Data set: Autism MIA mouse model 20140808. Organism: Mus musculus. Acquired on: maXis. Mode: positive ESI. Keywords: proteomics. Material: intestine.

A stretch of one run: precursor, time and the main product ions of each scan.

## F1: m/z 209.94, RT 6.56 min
85.75:38; 88.95:34; 106.97:93; 107.47:37; 116.98:38; 124.97:57; 125.47:29; 125.99:28; 128.98:44; 133.95:32; 133.98:100; 134.94:31; 136.95:36; 137.05:29; 138.95:29; 142.98:71; 143.00:33; 148.95:31; 152.95:26; 153.07:28; 156.97:29; 158.03:33; 163.96:34; 164.46:32; 166.12:26; 166.96:30; 167.97:26; 174.98:31; 176.51:39; 182.46:29; 184.97:31; 187.01:39; 194.46:34; 200.46:29; 201.97:26; 210.05:28

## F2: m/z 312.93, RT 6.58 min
99.48:18; 137.18:23; 177.09:17; 191.06:21; 194.96:17; 225.44:22; 230.93:17; 237.94:19; 247.91:17; 252.91:20; 257.42:17; 258.90:26; 258.94:19; 259.45:17; 260.89:18; 261.91:21; 265.13:20; 265.46:19; 267.03:20; 268.44:19; 270.42:17; 276.91:53; 278.98:17; 283.38:20; 290.90:30; 294.18:18; 294.92:100; 294.97:18; 295.92:28; 295.96:19; 296.93:43; 298.90:18; 299.89:18; 308.42:24; 310.93:19; 312.93:43

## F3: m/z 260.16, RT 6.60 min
56.75:40; 101.07:39; 110.11:30; 124.99:31; 130.05:62; 133.98:40; 146.99:40; 147.08:100; 165.97:39; 172.96:30; 172.99:35; 174.99:47; 184.53:36; 193.95:36; 198.92:32; 203.49:34; 208.92:30; 211.54:30; 211.71:33; 213.53:40; 215.14:32; 215.19:32; 216.04:36; 218.01:37; 223.93:43; 226.92:50; 228.42:32; 230.92:31; 234.95:57; 236.91:30; 242.15:32; 244.93:68; 248.04:34; 248.93:40; 258.10:49; 260.16:74

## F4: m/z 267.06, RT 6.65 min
55.11:32; 108.49:29; 113.03:32; 117.66:35; 130.05:28; 134.94:28; 135.01:39; 135.76:45; 137.05:100; 147.00:31; 165.06:33; 182.94:28; 184.99:40; 191.08:42; 194.53:41; 203.93:32; 209.02:39; 215.03:32; 216.87:30; 216.90:30; 218.96:33; 222.93:32; 224.95:31; 228.92:34; 232.93:31; 236.96:32; 241.94:30; 242.54:39; 244.42:39; 247.06:44; 247.14:41; 248.00:37; 250.94:36; 251.10:33; 255.94:30; 267.05:30

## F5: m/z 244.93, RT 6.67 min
83.04:40; 95.08:34; 110.66:34; 115.05:33; 119.44:29; 129.95:31; 134.94:30; 151.03:34; 151.54:43; 152.96:35; 153.04:41; 167.08:40; 168.00:43; 179.81:45; 184.96:31; 187.02:36; 187.47:43; 188.53:35; 191.96:40; 198.13:36; 199.93:30; 200.98:32; 202.92:32; 206.53:36; 207.14:32; 208.92:34; 209.93:36; 212.08:38; 217.97:39; 218.07:45; 220.93:30; 220.96:30; 221.47:30; 229.96:44; 230.93:100; 232.45:49

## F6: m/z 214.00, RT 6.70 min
61.29:37; 77.35:44; 89.95:31; 115.97:30; 116.93:47; 116.97:33; 121.99:31; 124.97:34; 125.99:58; 129.01:33; 133.98:100; 134.49:37; 134.95:33; 134.98:29; 136.48:31; 139.37:31; 139.53:28; 142.15:30; 142.94:34; 142.99:68; 143.98:49; 144.06:27; 145.06:39; 154.95:33; 163.99:36; 165.97:36; 172.97:60; 176.95:32; 178.49:36; 185.93:29; 187.10:28; 192.96:29; 199.04:28; 201.50:30; 208.93:30; 214.04:30

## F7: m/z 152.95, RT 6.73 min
57.14:25; 64.89:24; 65.85:77; 92.54:37; 94.44:23; 97.96:33; 100.02:40; 102.32:35; 105.05:35; 109.51:38; 110.03:35; 111.01:25; 111.93:48; 112.96:34; 114.02:32; 116.93:92; 117.92:28; 118.58:28; 120.97:33; 122.01:26; 123.02:26; 128.01:43; 130.99:32; 131.01:32; 131.98:43; 133.00:26; 134.94:100; 136.01:26; 137.04:32; 140.12:38; 143.54:32; 144.02:33; 151.00:23; 152.95:57; 152.98:35; 153.04:23

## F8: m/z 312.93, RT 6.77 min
140.00:32; 147.08:30; 176.94:31; 182.95:30; 183.07:36; 207.01:31; 214.90:34; 222.42:41; 229.97:34; 233.01:39; 236.56:32; 240.97:43; 242.96:46; 245.01:34; 246.44:30; 250.03:36; 251.52:36; 253.99:34; 258.90:99; 260.91:31; 266.62:39; 269.92:40; 271.53:42; 274.96:33; 276.91:91; 278.92:37; 280.21:44; 291.91:38; 292.93:60; 294.12:33; 294.92:100; 300.91:37; 301.40:36; 310.16:30; 312.93:56; 313.19:37

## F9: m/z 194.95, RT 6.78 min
67.84:44; 93.58:32; 97.48:36; 97.99:27; 116.93:42; 118.96:54; 120.95:41; 124.02:28; 125.97:39; 134.94:45; 135.05:35; 138.52:30; 138.95:36; 138.97:32; 139.98:35; 140.03:52; 141.96:34; 142.98:40; 146.01:33; 148.45:52; 150.92:41; 154.97:33; 155.45:54; 156.08:40; 156.96:32; 156.98:38; 158.98:28; 161.01:45; 163.96:41; 170.96:40; 170.98:50; 171.97:44; 174.99:100; 176.94:41; 190.95:47; 195.07:33

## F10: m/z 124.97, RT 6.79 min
49.08:38; 66.18:28; 95.05:38; 106.96:51; 111.52:50; 112.02:52; 115.97:48; 118.76:35; 120.48:5; 123.05:100; 124.97:46

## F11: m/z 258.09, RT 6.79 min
45.54:24; 53.05:26; 75.00:31; 75.85:28; 94.93:24; 124.00:26; 130.05:100; 133.98:24; 144.96:24; 147.08:26; 166.96:32; 167.05:28; 168.00:38; 172.03:27; 172.96:28; 186.01:24; 194.91:28; 201.44:25; 202.56:31; 204.02:26; 210.94:27; 216.92:26; 216.95:27; 218.00:26; 220.46:28; 223.04:31; 229.00:25; 230.94:28; 234.54:30; 234.94:48; 234.95:64; 237.91:28; 238.95:26; 242.30:31; 247.96:28; 258.10:41

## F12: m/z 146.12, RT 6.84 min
68.38:35; 71.07:4; 97.96:37; 98.95:35; 100.02:30; 104.00:18; 105.85:15; 106.96:35; 108.84:24; 109.03:27; 109.53:23; 111.96:33; 112.61:20; 115.97:87; 117.92:20; 122.96:13; 124.04:28; 124.97:68; 125.47:27; 125.97:29; 126.96:20; 130.01:21; 132.01:29; 133.98:100; 134.94:25; 134.99:31; 135.20:7; 140.00:24; 142.01:26; 142.99:29; 143.48:32; 146.49:30

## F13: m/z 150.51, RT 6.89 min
89.95:47; 91.45:46; 91.83:7; 99.96:64; 108.97:52; 110.04:28; 111.02:52; 111.98:41; 116.93:100; 118.96:61; 120.73:44; 121.03:42; 122.03:53; 128.02:69; 128.97:22; 129.00:60; 129.02:49; 130.05:42; 133.97:68; 134.94:91; 136.01:34; 136.98:21; 138.14:7; 138.29:29; 138.64:59; 140.97:53; 146.03:47

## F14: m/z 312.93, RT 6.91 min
52.58:24; 67.05:27; 100.04:22; 136.07:21; 184.97:24; 199.00:23; 208.07:21; 225.05:24; 247.99:21; 251.00:27; 251.02:24; 253.95:31; 258.90:34; 259.98:21; 264.39:26; 269.93:26; 270.97:28; 275.45:20; 276.91:100; 278.93:20; 281.53:25; 287.98:40; 290.90:22; 291.99:23; 292.90:22; 294.92:76; 295.91:65; 296.20:20; 296.92:45; 296.97:38; 299.90:21; 300.40:26; 306.91:24; 308.90:27; 308.92:25; 312.93:47

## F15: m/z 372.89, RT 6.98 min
115.04:31; 147.84:27; 167.48:27; 176.07:36; 201.12:26; 245.98:33; 250.90:29; 258.92:31; 261.93:26; 269.91:39; 271.98:30; 272.98:33; 276.91:29; 276.93:27; 288.48:33; 288.89:29; 296.44:27; 296.86:35; 310.85:37; 311.87:27; 312.01:27; 316.85:38; 318.86:56; 321.40:37; 326.86:36; 330.87:33; 331.01:31; 331.05:28; 336.87:72; 339.89:27; 346.86:28; 347.46:26; 354.88:100; 355.88:42; 357.07:29; 360.41:38

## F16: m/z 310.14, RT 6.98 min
98.48:33; 112.04:27; 113.73:34; 136.07:55; 147.08:26; 186.03:27; 208.49:37; 212.53:33; 213.13:28; 222.92:27; 224.45:39; 230.93:45; 234.89:33; 235.04:31; 242.89:30; 250.02:31; 250.97:31; 252.41:28; 260.92:39; 261.91:42; 262.57:29; 265.97:29; 269.45:31; 270.42:34; 274.02:29; 276.91:100; 278.48:41; 285.93:29; 290.89:34; 291.39:27; 293.05:33; 293.10:36; 293.89:27; 294.91:92; 298.87:29; 299.91:29

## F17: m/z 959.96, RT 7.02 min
104.00:18; 198.01:15; 231.08:39; 245.06:17; 714.31:15; 774.87:19; 802.89:3; 820.73:26; 824.62:17; 829.21:15; 832.56:13; 855.72:15; 869.01:14; 876.22:17; 879.06:27; 881.81:27; 883.73:16; 895.11:15; 897.94:15; 959.97:100; 960.07:19; 960.17:6

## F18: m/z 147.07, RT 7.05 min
51.91:31; 54.08:25; 58.95:24; 75.94:4; 87.77:28; 105.58:4; 106.96:31; 107.47:69; 110.66:29; 110.97:31; 115.97:70; 116.48:35; 116.94:23; 124.98:51; 125.52:36; 125.97:36; 126.72:17; 129.03:29; 130.01:24; 130.69:9; 132.76:29; 133.98:100; 134.48:34; 134.95:34; 134.97:46; 135.03:27; 135.52:9; 138.52:12; 138.95:34; 140.44:31; 142.99:82; 143.48:36; 143.83:14; 143.98:9; 145.05:23

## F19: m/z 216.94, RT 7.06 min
47.06:86; 70.65:56; 94.84:100; 102.97:79; 117.98:73; 132.96:59; 135.79:71; 135.99:78; 140.00:56; 145.05:52; 156.96:86; 163.25:79; 168.99:62; 173.13:56; 174.13:65; 174.97:79; 174.99:84; 176.93:67; 178.41:81; 178.59:81; 180.94:78; 180.98:73; 181.94:71; 182.90:62; 182.92:60; 186.95:73; 189.01:68; 191.03:60; 192.95:81; 196.92:59; 201.12:78; 209.95:68; 211.01:70; 214.46:54; 216.95:56; 217.12:76

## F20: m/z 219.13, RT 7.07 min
77.74:42; 110.07:44; 110.98:74; 116.94:39; 118.09:72; 122.00:58; 133.98:44; 134.99:43; 136.00:44; 136.94:50; 140.91:40; 152.95:40; 153.04:70; 153.42:43; 154.91:38; 154.95:42; 158.01:44; 159.00:45; 162.00:49; 162.93:39; 165.10:42; 166.47:48; 170.96:42; 170.98:44; 172.45:39; 172.52:46; 189.01:41; 192.47:39; 194.95:73; 200.93:45; 201.12:100; 203.75:59; 205.98:39; 206.07:44; 209.02:40; 212.92:46

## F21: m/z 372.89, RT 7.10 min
60.80:24; 151.25:20; 180.95:20; 182.10:20; 189.87:29; 227.02:19; 244.30:24; 252.41:24; 284.39:21; 291.13:26; 291.89:20; 294.09:23; 302.94:30; 304.37:36; 305.56:26; 308.96:22; 311.39:26; 313.05:23; 318.86:37; 323.37:23; 329.02:30; 330.89:30; 332.38:21; 332.97:23; 336.88:40; 337.89:20; 338.87:19; 350.93:26; 352.13:20; 354.88:100; 355.88:23; 355.91:33; 356.46:20; 356.88:29; 361.89:20; 372.90:25

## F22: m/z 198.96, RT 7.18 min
63.24:19; 66.95:21; 82.99:22; 95.92:21; 110.97:20; 120.95:36; 123.23:19; 124.05:21; 129.90:19; 134.94:31; 138.95:85; 140.96:27; 150.98:18; 151.96:21; 152.95:26; 152.97:21; 153.04:23; 155.98:26; 156.97:60; 157.01:18; 157.96:37; 157.98:17; 158.97:28; 159.99:26; 160.90:18; 161.02:26; 162.94:36; 164.53:23; 170.01:17; 171.12:21; 174.97:100; 176.97:22; 178.03:28; 181.99:20; 188.97:20; 192.57:23

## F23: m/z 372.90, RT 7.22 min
78.69:34; 150.98:32; 180.95:35; 210.52:34; 210.95:31; 212.93:32; 222.91:34; 224.39:35; 252.05:31; 266.94:38; 271.94:33; 273.02:37; 276.94:38; 284.90:41; 286.01:36; 288.92:33; 295.26:30; 302.91:32; 314.90:35; 318.93:36; 320.87:36; 321.39:39; 325.91:34; 325.94:45; 332.42:51; 338.87:34; 339.87:46; 344.88:32; 347.86:34; 348.86:32; 352.87:31; 354.89:100; 355.49:35; 355.91:44; 370.11:32; 372.91:65

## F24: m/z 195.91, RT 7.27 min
53.52:35; 63.68:51; 101.95:40; 108.66:39; 116.02:57; 124.97:29; 134.94:35; 135.04:45; 135.85:35; 136.93:60; 138.95:43; 152.95:32; 153.04:42; 154.94:23; 156.97:100; 157.95:34; 158.93:23; 166.58:36; 170.58:40; 172.98:23; 174.97:55; 174.98:76; 175.97:31; 176.03:30; 177.91:24; 178.95:31; 178.98:40; 179.98:35; 180.00:31; 180.94:41; 182.94:41; 184.96:38; 187.01:31; 188.97:24; 190.99:29; 192.98:29

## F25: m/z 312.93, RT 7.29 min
128.81:22; 154.04:25; 156.41:23; 172.91:26; 173.02:23; 173.50:28; 185.41:30; 211.99:28; 226.69:24; 231.70:24; 234.08:33; 235.79:35; 243.93:24; 245.53:26; 248.90:31; 256.92:25; 258.89:53; 260.93:26; 269.91:24; 276.91:70; 278.92:23; 286.90:23; 286.97:33; 291.90:29; 292.46:29; 292.85:26; 292.96:24; 294.92:100; 295.22:28; 295.94:38; 299.90:30; 305.91:25; 310.90:22; 311.07:27; 312.69:22; 312.92:69

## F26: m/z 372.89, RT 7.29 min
55.99:28; 152.96:26; 153.03:24; 180.94:28; 190.99:30; 198.96:25; 222.02:32; 232.92:24; 234.91:31; 234.96:36; 248.05:22; 248.96:37; 249.94:23; 251.97:31; 256.91:30; 265.90:24; 274.01:39; 278.89:22; 284.03:31; 297.89:25; 302.03:34; 309.41:31; 315.38:28; 318.97:24; 327.41:37; 329.04:23; 329.89:25; 331.86:25; 331.96:27; 336.87:25; 342.36:27; 346.88:25; 353.98:29; 354.88:100; 356.88:34; 372.90:53

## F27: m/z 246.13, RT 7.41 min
45.49:32; 67.77:36; 68.27:35; 106.49:36; 110.03:36; 113.03:97; 126.97:35; 127.06:44; 136.01:44; 137.06:37; 146.99:50; 153.04:100; 156.98:36; 170.97:32; 176.93:33; 182.50:32; 183.12:37; 196.48:44; 197.17:36; 201.94:37; 209.00:57; 209.96:40; 211.00:32; 211.12:40; 213.42:42; 217.95:36; 222.42:45; 227.01:45; 227.91:41; 228.00:40; 228.36:36; 229.15:42; 232.43:36; 235.94:40; 239.94:33; 240.43:33

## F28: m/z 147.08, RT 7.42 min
96.00:28; 97.96:34; 100.11:28; 105.01:38; 106.50:25; 106.51:27; 110.04:30; 110.98:19; 114.01:83; 114.50:31; 115.97:31; 116.00:33; 116.97:25; 119.97:27; 123.01:100; 124.01:28; 124.03:27; 124.98:55; 125.51:28; 125.54:33; 125.60:26; 125.98:32; 126.54:35; 132.02:64; 133.51:22; 133.98:45; 134.52:53; 134.94:29; 134.98:24; 135.00:30; 135.03:34; 142.98:39; 143.52:33; 143.98:33; 144.99:28; 147.05:30

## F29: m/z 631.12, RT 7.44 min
175.02:100; 176.07:30; 197.00:52; 282.50:19; 315.22:40; 321.03:27; 327.07:32; 328.05:27; 362.03:21; 406.78:21; 422.98:42; 424.55:36; 441.87:33; 444.40:35; 447.86:31; 451.53:29; 456.92:45; 458.82:11; 461.98:29; 479.90:32; 488.81:15; 493.03:24; 500.72:16; 531.19:48; 534.03:55; 537.09:23; 537.66:18; 543.84:43; 553.05:27; 564.76:26; 565.52:40; 578.84:47; 597.84:36; 613.78:27; 625.01:33; 627.72:25

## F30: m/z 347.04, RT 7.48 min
110.03:35; 136.01:28; 136.03:38; 153.04:100; 155.54:39; 156.96:35; 168.97:28; 175.03:29; 190.52:34; 190.96:28; 190.99:35; 200.88:38; 208.95:29; 224.88:31; 226.97:29; 227.16:30; 228.92:37; 232.97:28; 242.00:29; 246.95:34; 250.96:31; 267.96:40; 268.97:53; 274.44:36; 277.84:27; 280.93:32; 283.05:33; 283.07:30; 286.03:42; 290.90:27; 300.91:30; 302.09:33; 303.97:27; 309.92:34; 316.90:35; 325.54:29

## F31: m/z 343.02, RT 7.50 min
93.56:25; 98.40:27; 134.94:26; 135.03:32; 151.00:25; 151.98:25; 153.04:100; 154.04:37; 154.96:28; 165.06:51; 172.02:30; 184.03:52; 188.92:25; 190.98:25; 193.92:25; 202.98:29; 206.97:26; 217.56:31; 219.03:25; 220.95:24; 244.90:24; 254.01:24; 264.04:25; 277.46:30; 280.38:27; 294.89:24; 301.04:26; 302.96:38; 304.91:26; 312.87:27; 313.52:28; 321.02:32; 331.89:25; 332.94:28; 334.98:26; 336.03:24

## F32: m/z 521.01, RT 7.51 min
153.04:100; 154.02:34; 174.98:36; 254.90:29; 261.06:31; 267.11:31; 283.49:39; 291.01:34; 291.05:31; 300.06:32; 320.07:31; 323.53:29; 332.97:29; 333.96:32; 350.96:69; 351.97:38; 354.44:38; 361.94:34; 364.68:38; 365.98:36; 367.01:39; 368.98:69; 374.78:45; 378.09:30; 383.01:34; 396.41:41; 408.01:30; 421.48:30; 425.01:48; 425.92:31; 428.93:31; 469.19:31; 474.95:42; 480.50:32; 504.00:34; 508.00:41

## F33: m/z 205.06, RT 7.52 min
48.15:33; 52.45:40; 61.67:31; 70.70:45; 76.67:44; 108.96:36; 116.02:36; 125.61:34; 132.00:34; 135.04:34; 141.01:43; 142.03:41; 142.98:36; 145.01:40; 154.02:46; 158.12:37; 160.02:39; 162.94:31; 162.99:39; 166.96:100; 167.93:40; 173.03:40; 174.02:44; 176.05:36; 177.99:40; 178.54:31; 180.55:54; 182.01:38; 182.04:44; 183.47:31; 183.95:36; 184.72:45; 184.97:33; 185.13:41; 186.04:41; 188.04:33

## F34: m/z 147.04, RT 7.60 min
50.78:25; 70.04:19; 78.78:22; 96.00:17; 97.96:25; 105.00:58; 106.96:25; 114.01:69; 114.31:24; 116.10:22; 116.92:21; 117.52:22; 118.03:27; 119.05:22; 123.02:21; 123.13:31; 123.51:34; 123.96:19; 124.98:42; 125.47:27; 125.51:24; 126.53:20; 126.96:25; 132.02:100; 132.52:22; 133.05:23; 133.98:58; 134.53:26; 134.70:21; 134.94:20; 135.47:27; 135.98:30; 136.02:20; 142.99:31; 143.53:32; 143.98:26

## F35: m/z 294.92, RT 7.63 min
76.74:29; 80.52:26; 118.24:32; 122.00:29; 129.00:31; 138.06:35; 140.91:29; 142.93:37; 144.06:30; 149.38:30; 152.89:32; 153.04:100; 156.07:25; 161.02:32; 168.99:39; 171.03:36; 184.02:32; 190.02:35; 194.02:30; 207.99:25; 208.06:32; 209.00:42; 210.03:28; 222.99:25; 226.98:27; 227.00:62; 232.03:26; 232.96:28; 234.40:26; 236.54:34; 245.02:42; 248.03:30; 260.79:27; 269.49:30; 270.01:26; 276.14:33

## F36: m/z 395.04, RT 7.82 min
49.40:26; 55.34:21; 67.38:23; 71.01:24; 100.28:21; 113.04:43; 132.10:19; 148.99:24; 150.55:22; 187.97:22; 229.13:21; 258.90:21; 259.97:26; 267.05:100; 268.97:20; 292.56:21; 293.02:22; 299.57:25; 301.03:23; 317.00:21; 319.14:26; 325.95:21; 328.95:32; 336.55:21; 351.03:26; 352.86:25; 356.40:23; 356.90:25; 359.89:21; 368.89:20; 369.02:23; 369.35:22; 376.97:22; 377.91:20; 379.21:21; 380.89:24

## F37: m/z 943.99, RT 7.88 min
154.08:25; 220.91:32; 226.05:39; 267.06:47; 448.01:32; 460.17:37; 537.36:28; 540.94:37; 562.91:43; 571.11:35; 605.92:22; 634.86:26; 652.97:28; 674.60:33; 686.02:39; 697.24:32; 728.04:53; 735.09:26; 741.93:22; 752.86:39; 782.32:28; 782.97:26; 795.52:28; 798.06:33; 799.04:29; 803.52:32; 810.35:25; 837.59:23; 851.12:38; 857.22:27; 878.70:43; 879.79:29; 898.19:33; 922.77:24; 943.99:100; 944.09:21

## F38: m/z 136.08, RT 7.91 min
65.58:42; 66.41:29; 83.13:47; 85.50:29; 87.90:23; 88.95:29; 91.05:43; 94.04:32; 106.49:17; 106.96:36; 107.05:37; 115.97:27; 116.39:35; 116.93:24; 119.05:48; 123.01:23; 123.98:25; 124.92:45; 124.98:74; 127.00:35; 133.98:100; 134.06:24; 136.01:22; 136.03:27; 136.08:35

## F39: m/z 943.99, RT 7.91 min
176.07:41; 196.45:5; 267.05:34; 283.03:26; 311.04:28; 402.97:34; 448.13:20; 459.08:22; 460.94:17; 470.10:21; 491.18:19; 545.09:39; 555.06:31; 633.08:27; 640.96:13; 659.19:28; 662.15:17; 673.95:26; 675.07:21; 680.12:21; 703.05:55; 728.99:32; 738.27:15; 744.23:28; 752.51:29; 763.62:29; 766.87:34; 768.78:41; 779.11:30; 788.04:34; 792.83:34; 821.43:22; 842.08:25; 845.92:29; 943.98:100; 944.24:28

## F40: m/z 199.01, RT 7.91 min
64.07:33; 88.19:35; 101.41:30; 107.97:43; 116.98:35; 131.52:39; 132.73:43; 134.94:36; 134.99:47; 137.16:32; 138.96:78; 139.94:51; 142.66:49; 153.95:37; 153.97:35; 156.97:32; 159.95:36; 162.95:33; 162.97:40; 167.03:31; 169.53:45; 170.97:51; 174.97:100; 176.97:41; 177.95:32; 179.99:83; 180.94:46; 181.98:42; 182.61:55; 182.96:30; 185.49:54; 187.01:32; 193.14:34; 196.91:32; 197.08:49; 198.96:37
